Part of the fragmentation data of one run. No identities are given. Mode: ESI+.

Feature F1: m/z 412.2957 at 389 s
    62.982(5%)
    83.086(3%)
    90.977(2%)
    91.889(4%)
    95.086(4%)
    97.065(2%)
    103.064(2%)
    123.117(3%)
    209.078(3%)
    343.223(3%)
    345.239(16%)
    346.241(4%)
    371.256(2%)
    376.319(100%)
    376.343(3%)
    377.322(23%)
    379.320(4%)
    412.295(6%)

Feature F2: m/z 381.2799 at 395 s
    53.071(2%)
    62.090(3%)
    72.888(3%)
    81.070(3%)
    89.060(4%)
    91.889(6%)
    97.101(5%)
    107.115(3%)
    118.066(3%)
    156.151(3%)
    204.960(3%)
    295.746(4%)
    315.191(4%)
    339.162(5%)
    343.237(3%)
    381.280(100%)

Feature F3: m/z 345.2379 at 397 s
    62.982(59%)
    104.992(2%)
    112.100(6%)
    302.020(3%)
    345.238(100%)

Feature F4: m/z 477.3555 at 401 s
    67.055(6%)
    81.070(7%)
    90.977(7%)
    93.070(11%)
    95.086(11%)
    97.065(8%)
    109.101(8%)
    119.086(6%)
    123.117(6%)
    152.097(6%)
    167.086(8%)
    173.951(7%)
    207.239(6%)
    246.221(7%)
    271.082(6%)
    291.200(7%)
    366.450(6%)
    477.356(100%)

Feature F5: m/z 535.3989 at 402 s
    67.055(3%)
    69.070(2%)
    81.070(5%)
    83.086(2%)
    87.044(3%)
    95.086(3%)
    97.101(2%)
    109.101(3%)
    121.101(3%)
    135.117(3%)
    137.096(2%)
    193.892(2%)
    283.188(4%)
    299.062(2%)
    339.251(100%)
    339.281(2%)
    340.254(21%)
    535.399(15%)

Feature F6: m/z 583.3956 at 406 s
    62.982(3%)
    67.055(3%)
    83.086(4%)
    90.977(6%)
    91.889(3%)
    95.086(5%)
    109.102(2%)
    123.117(3%)
    227.065(5%)
    283.128(2%)
    297.123(6%)
    299.139(100%)
    359.217(16%)
    360.220(4%)
    361.233(19%)
    362.236(2%)
    565.385(13%)
    583.394(9%)

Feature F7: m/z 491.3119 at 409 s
    61.974(2%)
    77.969(44%)
    81.070(3%)
    89.969(21%)
    90.977(5%)
    95.086(3%)
    103.985(12%)
    116.993(10%)
    118.000(8%)
    211.071(63%)
    212.074(6%)
    225.086(4%)
    229.045(3%)
    267.133(16%)
    268.141(100%)
    269.149(80%)
    270.152(12%)
    491.312(62%)

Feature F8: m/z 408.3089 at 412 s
    81.019(100%)
    94.026(36%)
    95.034(4%)
    95.086(6%)
    108.042(9%)
    122.058(8%)
    136.074(8%)
    150.089(14%)
    164.105(12%)
    178.121(17%)
    184.074(5%)
    192.136(9%)
    206.152(13%)
    221.175(25%)
    236.162(9%)
    250.178(78%)
    251.181(10%)
    266.173(16%)

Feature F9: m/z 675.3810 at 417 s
    62.909(5%)
    62.982(28%)
    67.073(5%)
    83.097(5%)
    86.096(6%)
    87.100(6%)
    97.930(6%)
    184.074(100%)
    185.077(17%)
    186.078(7%)
    242.096(5%)
    286.695(6%)
    319.966(8%)
    343.222(11%)
    361.233(24%)
    383.215(12%)
    607.394(69%)
    608.395(17%)

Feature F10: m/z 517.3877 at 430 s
    81.070(3%)
    237.146(100%)
    238.150(14%)
    239.162(14%)
    240.166(2%)
    247.167(2%)
    282.279(5%)
    283.282(2%)
    301.213(4%)
    303.230(11%)
    321.240(2%)
    517.387(10%)

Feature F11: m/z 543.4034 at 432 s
    57.070(5%)
    69.070(5%)
    81.070(5%)
    83.086(6%)
    90.977(4%)
    95.086(8%)
    97.101(6%)
    101.060(7%)
    109.101(5%)
    123.117(5%)
    167.143(3%)
    193.884(4%)
    245.150(4%)
    319.225(5%)
    321.240(7%)
    370.381(4%)
    465.203(4%)
    543.404(100%)

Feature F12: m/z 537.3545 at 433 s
    62.982(100%)
    67.055(2%)
    81.070(3%)
    91.889(2%)
    95.086(3%)
    97.101(2%)
    109.101(3%)
    259.128(12%)
    261.144(5%)
    287.160(60%)
    288.163(8%)
    295.165(6%)
    313.174(3%)

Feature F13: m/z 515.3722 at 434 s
    91.889(5%)
    109.101(5%)
    123.042(3%)
    219.136(4%)
    237.146(42%)
    239.162(8%)
    247.167(100%)
    248.170(14%)
    265.178(62%)
    266.181(9%)
    273.183(51%)
    274.187(10%)
    291.193(20%)
    293.209(11%)
    301.215(4%)
    303.230(9%)
    321.241(16%)
    515.373(6%)

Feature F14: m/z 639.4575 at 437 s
    81.070(4%)
    95.086(3%)
    109.102(4%)
    247.092(4%)
    279.232(3%)
    283.108(4%)
    299.139(17%)
    323.196(7%)
    325.212(5%)
    354.145(4%)
    357.201(3%)
    359.217(96%)
    360.221(19%)
    361.233(100%)
    361.256(4%)
    362.236(19%)
    621.444(4%)
    639.458(32%)

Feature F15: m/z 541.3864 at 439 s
    57.070(2%)
    62.982(82%)
    67.055(3%)
    69.070(5%)
    81.070(3%)
    83.086(3%)
    91.888(2%)
    95.086(3%)
    97.101(3%)
    123.117(3%)
    245.152(11%)
    261.144(100%)
    262.147(13%)
    319.225(13%)
    321.240(8%)
    325.213(5%)
    399.249(4%)
    541.385(6%)

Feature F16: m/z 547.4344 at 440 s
    54.988(3%)
    57.968(3%)
    78.986(4%)
    114.088(4%)
    131.130(4%)
    140.138(4%)
    154.936(4%)
    159.209(5%)
    165.091(8%)
    177.091(4%)
    436.692(5%)
    458.807(4%)
    459.844(5%)
    547.435(100%)

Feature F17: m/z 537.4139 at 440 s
    50.060(5%)
    61.949(7%)
    62.982(35%)
    91.889(8%)
    130.982(6%)
    174.822(7%)
    191.926(7%)
    259.129(19%)
    315.191(13%)
    321.240(21%)
    326.812(7%)
    339.251(100%)
    340.255(15%)
    344.008(8%)
    435.805(10%)
    475.236(8%)
    502.168(8%)
    537.413(65%)

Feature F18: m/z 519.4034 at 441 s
    239.162(100%)
    240.165(14%)
    303.230(14%)
    304.233(3%)
    377.266(3%)
    519.403(5%)

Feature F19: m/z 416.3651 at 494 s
    59.061(3%)
    89.060(4%)
    90.977(3%)
    91.890(4%)
    123.080(3%)
    133.087(3%)
    149.097(4%)
    150.068(29%)
    151.076(100%)
    152.079(7%)
    152.084(6%)
    177.091(6%)
    191.107(24%)
    192.111(4%)
    193.888(3%)
    205.123(3%)
    299.895(3%)
    416.365(64%)

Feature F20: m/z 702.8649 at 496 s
    90.977(49%)
    158.964(55%)
    184.074(11%)
    226.952(100%)
    227.955(4%)
    294.939(3%)
    362.927(12%)
    430.915(2%)

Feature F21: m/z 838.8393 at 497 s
    90.977(42%)
    158.964(52%)
    226.952(100%)
    227.955(3%)
    294.939(4%)
    362.927(12%)
    430.914(8%)

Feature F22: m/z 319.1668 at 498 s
    64.978(3%)
    90.977(23%)
    123.026(2%)
    182.895(4%)
    184.889(69%)
    213.113(2%)
    222.920(2%)
    250.915(3%)
    252.877(8%)
    303.142(2%)
    319.167(100%)

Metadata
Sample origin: Homo sapiens
MS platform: Q Exactive
Study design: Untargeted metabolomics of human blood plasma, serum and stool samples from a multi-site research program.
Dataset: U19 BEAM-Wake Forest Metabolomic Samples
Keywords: Serum, Plasma, Fecal
